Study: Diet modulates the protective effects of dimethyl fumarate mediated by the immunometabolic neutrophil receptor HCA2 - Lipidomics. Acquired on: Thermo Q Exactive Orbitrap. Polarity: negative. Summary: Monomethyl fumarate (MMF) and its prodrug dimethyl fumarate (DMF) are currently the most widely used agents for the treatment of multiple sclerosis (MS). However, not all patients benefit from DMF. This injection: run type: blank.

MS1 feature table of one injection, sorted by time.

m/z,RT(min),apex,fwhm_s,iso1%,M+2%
695.403,24.47,1.9e4,19,-,-
969.839,24.49,2.5e4,95,-,-
1114.737,24.52,2.2e4,87,-,-
1476.723,24.52,1.9e4,12,-,-
1044.837,24.52,1.9e4,22,-,-
306.919,24.52,1.8e4,19,-,-
1465.274,24.54,2.3e4,18,-,-
1472.732,24.54,2.1e4,16,-,-
1108.896,24.54,2.0e4,33,-,-
619.773,24.54,1.7e4,23,-,-
888.600,24.54,1.6e4,14,-,-
551.785,24.54,1.5e4,10,-,-
740.894,24.56,1.8e4,23,-,-
1213.996,24.56,1.7e4,14,-,-
933.828,24.59,2.6e4,47,-,-
1112.741,24.59,2.3e4,47,-,-
1126.760,24.59,2.0e4,6,-,-
502.848,24.59,2.0e4,18,-,-
1503.339,24.59,1.9e4,11,-,-
511.885,24.59,1.9e4,30,-,-
634.118,24.59,1.8e4,17,-,-
312.172,24.59,1.8e4,8,-,-
351.135,24.59,1.6e4,11,-,-
1438.246,24.59,1.6e4,18,-,-
1012.774,24.61,2.5e4,8,-,-
1548.366,24.61,2.0e4,17,-,-
1251.055,24.63,2.4e4,44,-,-
646.941,24.63,1.9e4,17,-,-
897.836,24.63,1.8e4,14,-,-
634.890,24.63,1.8e4,10,-,-
1238.132,24.63,1.6e4,8,-,-
1095.818,24.65,2.8e4,116,-,-
1003.833,24.65,2.7e4,16,-,-
1192.758,24.65,2.4e4,105,-,-
729.864,24.65,2.3e4,18,-,-
991.811,24.65,2.3e4,15,-,-
604.920,24.65,2.1e4,245,-,-
1217.778,24.65,2.1e4,22,-,-
498.143,24.65,1.9e4,8,-,-
924.790,24.65,1.9e4,22,-,-
1166.988,24.65,1.9e4,26,-,-
374.907,24.65,1.7e4,8,-,-
903.845,24.68,2.5e4,34,-,-
1408.736,24.68,2.4e4,34,-,-
1096.776,24.68,2.0e4,37,-,-
992.777,24.68,1.9e4,15,-,-
865.840,24.70,2.5e4,26,-,-
492.917,24.70,2.5e4,345,-,-
1558.396,24.70,2.0e4,21,-,-
1060.764,24.70,2.0e4,15,-,-
906.068,24.70,1.9e4,11,-,-
993.807,24.70,1.9e4,10,-,-
834.910,24.70,1.6e4,12,-,-
1260.744,24.72,2.2e4,15,-,-
1023.804,24.72,2.1e4,8,-,-
1325.116,24.72,2.0e4,41,-,-
728.510,24.72,2.0e4,11,-,-
1615.464,24.72,1.7e4,7,-,-
808.882,24.75,2.5e4,38,-,-
957.818,24.75,2.4e4,14,-,-
1486.749,24.75,1.9e4,12,-,-
639.858,24.75,1.6e4,26,-,-
790.522,24.75,1.5e4,11,-,-
1211.104,24.77,2.3e4,112,-,-
366.906,24.77,1.5e4,11,-,-
1052.831,24.79,2.5e4,248,-,-
1202.780,24.79,2.4e4,11,-,-
1285.765,24.79,2.3e4,14,-,-
808.840,24.79,2.0e4,36,-,-
970.886,24.79,1.5e4,10,-,-
1239.133,24.79,1.4e4,11,-,-
1567.971,24.81,2.8e4,19,-,-
1028.789,24.81,2.1e4,33,-,-
1447.275,24.81,2.1e4,15,-,-
374.907,24.81,2.1e4,153,-,-
309.174,24.81,2.0e4,11,-,-
756.541,24.81,1.7e4,10,-,-
1098.807,24.81,1.6e4,15,-,-
1297.086,24.84,2.4e4,65,-,-
1549.368,24.84,2.3e4,7,-,-
1465.272,24.84,2.1e4,14,-,-
1012.773,24.86,2.6e4,10,-,-
855.836,24.86,2.5e4,39,-,-
1185.961,24.86,1.6e4,10,-,-
1381.178,24.88,2.1e4,23,-,-
1003.785,24.88,2.1e4,12,-,-
1231.788,24.88,1.9e4,22,-,-
937.839,24.88,1.8e4,37,-,-
1098.867,24.91,2.8e4,59,-,-
1547.365,24.91,2.6e4,34,-,-
1419.243,24.91,2.2e4,58,-,-
778.494,24.91,1.9e4,32,-,-
351.135,24.93,2.6e4,14,-,-
991.811,24.93,2.5e4,21,-,-
1217.779,24.93,2.4e4,40,-,-
1194.744,24.93,2.2e4,12,-,-
1106.802,24.93,2.2e4,14,-,-
1005.827,24.93,2.2e4,16,-,-
817.558,24.93,1.9e4,58,-,-
1286.767,24.93,1.8e4,8,-,-
